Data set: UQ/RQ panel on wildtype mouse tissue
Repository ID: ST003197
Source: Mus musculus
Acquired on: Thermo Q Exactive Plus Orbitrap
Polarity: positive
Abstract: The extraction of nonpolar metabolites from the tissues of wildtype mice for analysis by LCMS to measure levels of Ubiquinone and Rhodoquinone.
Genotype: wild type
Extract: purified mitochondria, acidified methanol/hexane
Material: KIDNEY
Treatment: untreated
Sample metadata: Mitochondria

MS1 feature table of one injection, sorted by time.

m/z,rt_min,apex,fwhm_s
801.672,10.38,7.5e4,1
873.721,10.38,4.6e4,12
736.422,10.38,3.8e4,14
690.506,10.39,1.4e5,42
779.469,10.39,9.7e4,2
763.997,10.39,5.0e4,24
864.440,10.39,4.7e4,8
702.555,10.39,4.3e4,1
805.487,10.39,1.0e5,8
817.569,10.39,9.8e4,1
870.561,10.39,3.9e4,4
776.004,10.39,3.8e4,1
890.583,10.39,5.7e4,1
863.578,10.39,4.0e4,1
822.449,10.39,3.9e4,3
848.611,10.39,5.5e4,6
829.494,10.39,4.4e4,4
802.457,10.39,1.1e5,1
840.574,10.39,6.0e4,7
848.462,10.39,4.5e4,6
821.456,10.39,4.0e4,2
800.619,10.40,7.7e4,3
728.524,10.40,3.9e4,2
795.566,10.40,1.0e5,8
824.599,10.40,7.4e4,2
803.481,10.40,6.6e4,3
761.472,10.40,5.0e4,1
818.441,10.40,4.3e4,3
766.765,10.40,8.9e4,1
767.247,10.40,6.1e4,2
859.772,10.40,4.0e4,3
820.454,10.40,6.9e4,1
767.993,10.40,6.7e4,5
900.792,10.40,4.6e4,1
817.555,10.41,1.0e5,1
839.556,10.41,7.3e4,4
857.516,10.41,5.3e4,1
786.013,10.41,5.0e4,7
864.586,10.41,4.0e4,2
784.999,10.41,1.1e5,23
801.692,10.41,9.9e4,3
796.996,10.41,5.7e4,1
698.508,10.41,4.1e4,5
939.462,10.41,4.0e4,2
792.973,10.42,6.6e4,1
748.308,10.42,6.4e4,2
741.313,10.42,6.1e4,1
746.513,10.42,5.3e4,3
776.003,10.42,4.0e4,5
608.511,10.42,1.2e5,31
795.560,10.42,7.9e4,2
783.998,10.42,4.2e4,1
941.482,10.42,8.2e4,7
900.573,10.42,6.4e4,1
792.994,10.42,5.8e4,4
839.561,10.42,5.3e4,3
900.557,10.43,6.6e4,2
751.404,10.43,5.0e4,25
840.583,10.43,4.4e4,1
802.468,10.43,9.3e4,1
764.232,10.43,7.4e4,2
786.012,10.43,5.2e4,1
918.539,10.43,4.3e4,4
800.632,10.43,7.6e4,2
749.253,10.43,3.9e4,1
943.493,10.43,3.8e4,1
874.782,10.43,4.2e4,2
828.474,10.43,8.9e4,2
876.555,10.43,8.0e4,3
798.007,10.44,6.3e4,12
856.577,10.44,4.8e4,2
890.589,10.44,7.4e4,5
761.468,10.44,6.0e4,3
883.776,10.44,4.8e4,13
773.001,10.44,7.8e4,17
760.000,10.44,4.4e4,5
793.998,10.45,5.6e4,13
942.488,10.45,5.0e4,7
866.462,10.45,6.9e4,5
939.464,10.45,5.3e4,3
844.461,10.45,4.1e4,1
882.508,10.45,5.9e4,4
881.758,10.45,4.0e4,5
780.994,10.45,9.5e4,5
740.877,10.45,6.1e4,3
748.752,10.45,5.7e4,1
840.573,10.45,5.6e4,3
732.554,10.45,5.1e4,24
906.597,10.45,5.0e4,1
856.428,10.45,4.9e4,10
833.597,10.46,1.0e5,29
766.764,10.46,8.3e4,3
845.548,10.46,7.4e4,5
803.482,10.46,7.3e4,4
746.512,10.46,5.3e4,3
901.558,10.46,4.5e4,4
821.458,10.46,4.1e4,2
829.495,10.46,5.5e4,1
701.409,10.46,4.7e4,2
801.691,10.46,8.4e4,1
815.538,10.46,8.9e4,16
797.003,10.46,5.4e4,3
840.435,10.46,6.2e4,4
848.610,10.46,4.7e4,1
824.590,10.47,6.9e4,4
878.568,10.47,6.0e4,13
789.006,10.47,5.5e4,11
801.675,10.47,6.3e4,1
900.551,10.47,5.5e4,4
747.516,10.47,4.2e4,1
820.459,10.47,5.9e4,10
761.467,10.47,5.7e4,4
795.022,10.47,5.1e4,1
804.482,10.47,1.3e5,11
766.306,10.47,1.3e5,16
715.510,10.47,4.0e4,7
702.554,10.47,3.9e4,1
817.564,10.48,9.8e4,8
818.591,10.48,5.4e4,2
841.446,10.48,4.5e4,1
748.752,10.48,6.1e4,3
926.522,10.48,4.1e4,3
848.462,10.48,4.2e4,3
872.718,10.48,7.6e4,31
829.509,10.48,5.8e4,1
802.472,10.49,7.9e4,1
844.461,10.49,4.5e4,2
800.634,10.49,8.6e4,4
902.816,10.49,3.8e4,5
801.692,10.49,8.6e4,5
866.459,10.49,5.2e4,2
786.014,10.50,4.9e4,4
749.254,10.50,3.9e4,1
783.997,10.50,3.9e4,2
678.479,10.50,3.8e4,7
786.018,10.50,5.9e4,3
799.546,10.50,5.7e4,2
890.583,10.51,6.5e4,4
824.598,10.51,5.2e4,2
795.568,10.51,1.0e5,5
828.488,10.51,8.6e4,2
850.493,10.51,4.7e4,1
862.557,10.52,5.5e4,2
797.005,10.52,5.2e4,2
777.007,10.52,7.3e4,6
844.469,10.52,3.8e4,1
858.516,10.52,5.5e4,2
824.593,10.52,6.1e4,2
830.508,10.52,5.6e4,1
944.552,10.52,5.2e4,1
766.248,10.52,1.3e5,52
803.495,10.52,6.4e4,2
748.247,10.53,8.8e4,31
818.570,10.53,4.5e4,1
828.482,10.53,9.9e4,1
805.494,10.54,8.8e4,3
748.752,10.54,5.9e4,1
740.878,10.54,5.7e4,5
901.555,10.54,5.5e4,3
942.490,10.54,4.0e4,1
798.530,10.54,1.5e5,13
845.546,10.54,7.2e4,1
803.481,10.54,6.2e4,1
866.457,10.54,6.0e4,3
763.614,10.54,5.3e4,1
766.766,10.54,8.8e4,9
830.495,10.54,8.0e4,3
828.495,10.55,8.9e4,2
800.621,10.55,7.0e4,2
848.611,10.55,5.9e4,5
890.592,10.55,7.0e4,3
803.493,10.55,6.0e4,2
873.720,10.55,4.8e4,1
912.566,10.55,4.7e4,5
830.504,10.56,9.3e4,1
862.543,10.56,6.2e4,1
763.615,10.56,5.9e4,1
818.580,10.56,4.3e4,2
748.752,10.56,6.3e4,2
802.491,10.56,1.0e5,2
890.581,10.56,5.4e4,1
801.676,10.57,7.8e4,2
942.483,10.57,3.9e4,1
829.496,10.57,5.9e4,2
831.484,10.57,4.7e4,1
873.727,10.57,4.7e4,1
944.552,10.57,4.2e4,1
839.557,10.57,5.5e4,7
805.490,10.57,7.8e4,1
873.545,10.57,5.2e4,5
800.629,10.58,7.2e4,2
795.567,10.58,9.2e4,18
801.692,10.58,8.0e4,1
840.571,10.58,6.6e4,9
857.512,10.58,6.3e4,3
736.542,10.58,7.0e4,20
866.463,10.58,5.5e4,2
854.491,10.58,4.8e4,1
774.247,10.58,6.7e4,1
741.250,10.58,6.0e4,2
831.492,10.58,5.5e4,5
817.568,10.59,8.3e4,1
869.557,10.59,4.6e4,1
746.516,10.59,6.6e4,6
614.518,10.59,4.0e4,3
905.580,10.59,1.0e5,15
900.553,10.59,6.3e4,20
790.017,10.59,4.5e4,1
805.477,10.59,6.3e4,1
860.528,10.60,1.3e5,27
931.526,10.60,5.3e4,11
759.999,10.60,4.1e4,2
631.562,10.60,4.4e4,9
719.539,10.60,4.3e4,7
784.996,10.60,8.7e4,4
748.752,10.60,6.5e4,2
829.511,10.60,5.1e4,3
840.439,10.60,4.4e4,2
854.497,10.60,3.9e4,1
793.002,10.60,3.8e4,1
942.486,10.60,4.8e4,3
881.513,10.61,9.9e4,24
824.589,10.61,5.6e4,1
820.464,10.61,4.7e4,2
873.720,10.61,4.1e4,3
876.566,10.61,8.3e4,15
882.511,10.61,6.2e4,8
862.554,10.61,5.8e4,3
800.616,10.61,5.1e4,1
794.005,10.61,3.8e4,1
866.450,10.62,5.6e4,3
818.577,10.62,4.8e4,3
845.546,10.62,7.0e4,1
780.998,10.62,6.9e4,8
857.512,10.62,5.9e4,1
805.496,10.62,7.6e4,4
817.570,10.62,8.6e4,1
839.549,10.62,5.6e4,1
774.247,10.62,7.5e4,2
918.538,10.62,4.7e4,5
901.556,10.62,4.6e4,6
902.813,10.63,4.5e4,4
802.490,10.63,8.9e4,3
845.561,10.63,8.1e4,3
786.013,10.63,5.6e4,3
852.536,10.63,4.0e4,2
761.467,10.63,5.8e4,10
871.566,10.63,3.8e4,3
824.593,10.64,6.7e4,1
776.004,10.64,5.4e4,10
817.558,10.64,9.5e4,3
906.605,10.64,4.5e4,1
774.247,10.65,7.4e4,3
890.597,10.65,7.3e4,2
918.533,10.65,4.0e4,1
803.480,10.65,6.0e4,1
848.618,10.65,5.3e4,1
869.547,10.65,5.1e4,3
866.459,10.65,5.0e4,3
648.462,10.65,4.1e4,11
804.475,10.65,9.9e4,4
800.618,10.65,5.6e4,1
926.516,10.65,3.8e4,1
817.568,10.65,9.2e4,9
815.539,10.65,6.4e4,16
883.776,10.65,4.6e4,9
882.502,10.66,4.4e4,1
862.554,10.66,5.8e4,3
890.583,10.66,7.0e4,2
858.515,10.66,5.0e4,2
848.605,10.66,5.9e4,9
800.633,10.67,6.4e4,1
839.562,10.67,6.0e4,1
774.838,10.67,6.8e4,16
876.555,10.67,5.3e4,1
830.489,10.67,7.2e4,2
873.724,10.67,4.7e4,8
845.549,10.67,8.2e4,3
829.508,10.67,4.6e4,1
824.595,10.68,5.7e4,1
822.449,10.68,4.2e4,4
779.988,10.68,4.2e4,1
793.002,10.68,4.5e4,2
901.560,10.68,4.1e4,1
740.171,10.68,3.9e4,3
804.486,10.68,1.2e5,2
701.410,10.68,6.5e4,1
799.545,10.68,6.4e4,3
866.449,10.68,6.0e4,1
857.512,10.68,4.9e4,7
877.561,10.68,4.3e4,3
902.579,10.68,1.1e5,12
802.677,10.68,4.7e4,21
839.551,10.68,6.2e4,3
818.574,10.68,5.2e4,2
802.494,10.69,7.8e4,1
864.442,10.69,4.1e4,4
784.996,10.69,7.9e4,8
786.012,10.69,5.3e4,8
912.561,10.69,5.6e4,13
944.550,10.69,5.2e4,7
803.505,10.69,4.9e4,1
828.484,10.69,9.5e4,4
942.489,10.69,4.9e4,3
863.568,10.69,4.5e4,3
852.541,10.69,4.1e4,2
844.469,10.69,3.8e4,3
900.795,10.70,3.9e4,1
840.571,10.70,5.3e4,10
820.460,10.70,5.2e4,1
747.512,10.70,6.0e4,1
790.015,10.70,5.0e4,7
792.994,10.70,4.5e4,1
797.002,10.70,4.0e4,6
766.306,10.70,9.8e4,9
873.545,10.70,5.1e4,16
748.307,10.70,4.4e4,1
840.436,10.70,4.5e4,3
890.581,10.71,6.3e4,1
882.510,10.71,5.2e4,14
805.488,10.71,8.2e4,7
866.457,10.71,5.7e4,11
845.558,10.71,7.0e4,3
708.504,10.71,6.0e4,21
804.458,10.71,7.6e4,1
925.520,10.71,6.5e4,1
822.458,10.71,5.2e4,3
821.459,10.71,4.2e4,6
793.001,10.71,4.2e4,4
801.696,10.72,6.9e4,2
840.438,10.72,4.3e4,2
939.467,10.72,4.3e4,10
747.518,10.72,5.4e4,9
876.550,10.72,5.1e4,1
748.752,10.72,5.1e4,1
839.562,10.72,5.0e4,2
919.534,10.73,3.9e4,2
830.479,10.73,8.1e4,2
944.550,10.73,6.2e4,1
748.308,10.73,4.5e4,1
801.676,10.73,6.2e4,1
874.785,10.73,4.3e4,22
905.581,10.74,1.0e5,4
820.439,10.74,6.9e4,2
918.536,10.74,5.6e4,4
839.550,10.74,5.2e4,2
800.616,10.74,6.4e4,8
890.595,10.74,7.6e4,3
845.550,10.74,7.2e4,7
931.524,10.74,6.7e4,13
856.578,10.74,5.0e4,1
876.566,10.75,8.2e4,6
799.539,10.75,6.2e4,4
804.475,10.75,8.8e4,1
802.494,10.75,7.6e4,1
774.313,10.75,5.7e4,1
748.307,10.75,4.4e4,1
864.438,10.75,4.1e4,2
878.569,10.75,5.2e4,5
871.568,10.75,3.8e4,5
798.540,10.75,1.3e5,13
736.543,10.76,4.9e4,1
637.520,10.76,5.6e4,32
801.672,10.76,5.4e4,1
820.460,10.76,4.7e4,2
824.445,10.76,4.0e4,3
901.557,10.76,3.8e4,1
802.465,10.76,6.7e4,2
769.002,10.76,3.9e4,3
774.247,10.76,7.2e4,3
805.474,10.77,5.6e4,1
745.547,10.77,4.5e4,2
818.578,10.77,4.4e4,2
820.436,10.77,7.0e4,1
858.520,10.77,4.1e4,1
829.540,10.77,4.1e4,1
944.557,10.77,6.7e4,2
857.521,10.77,4.1e4,1
925.513,10.77,6.4e4,4
839.558,10.77,5.2e4,7
794.003,10.78,5.3e4,8
774.247,10.78,7.4e4,1
805.492,10.78,5.5e4,1
919.531,10.78,3.9e4,2
876.552,10.78,4.9e4,1
824.589,10.78,6.5e4,6
804.460,10.78,8.3e4,1
774.313,10.78,5.3e4,1
830.464,10.79,8.4e4,3
736.536,10.79,6.4e4,3
858.759,10.79,4.4e4,10
859.772,10.79,4.4e4,38
771.994,10.79,3.8e4,4
878.565,10.80,4.3e4,1
766.766,10.80,7.2e4,16
820.456,10.80,5.1e4,2
799.542,10.80,5.1e4,2
918.543,10.80,6.6e4,5
823.460,10.80,5.2e4,9
817.572,10.81,7.5e4,4
